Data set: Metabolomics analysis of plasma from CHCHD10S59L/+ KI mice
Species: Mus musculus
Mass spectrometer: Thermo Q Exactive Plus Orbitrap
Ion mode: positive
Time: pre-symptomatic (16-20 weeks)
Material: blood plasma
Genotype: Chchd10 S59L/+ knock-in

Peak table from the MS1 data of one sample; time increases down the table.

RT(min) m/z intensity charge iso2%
3.08 277.138 1.3e6 - -
3.08 115.054 1.0e6 - -
3.08 325.249 9.4e5 - -
3.08 211.047 9.0e5 - -
3.08 375.211 7.2e5 - -
3.08 188.129 6.7e5 - -
3.08 263.122 6.0e5 - -
3.08 116.062 5.9e5 - -
3.08 142.123 5.6e5 - -
3.08 197.129 1.7e6 - -
3.08 153.066 9.8e5 - -
3.08 371.229 6.3e5 - -
3.08 340.125 5.8e5 - -
3.08 96.045 4.8e5 - -
3.09 173.092 1.4e6 - -
3.09 111.056 7.9e5 - -
3.09 151.116 7.8e5 - -
3.09 330.203 5.5e5 - -
3.10 84.045 1.2e6 - -
3.10 85.029 1.2e6 - -
3.10 370.135 7.4e5 - -
3.10 321.130 5.5e5 - -
3.10 189.087 1.4e6 - -
3.10 238.003 1.3e6 1 -
3.10 180.102 5.8e5 - -
3.10 202.108 2.2e6 - -
3.10 97.029 9.7e5 - -
3.10 203.103 7.9e5 - -
3.10 127.039 6.9e5 - -
3.11 324.130 1.4e6 - -
3.11 521.220 6.8e5 - -
3.11 83.061 1.8e6 - -
3.11 323.146 1.4e6 - -
3.11 339.141 7.4e5 - -
3.11 306.119 6.2e5 - -
3.11 405.185 5.0e5 - -
3.12 86.061 2.7e6 - -
3.12 74.097 1.4e6 - -
3.13 156.102 9.1e5 - -
3.13 451.166 5.0e5 - -
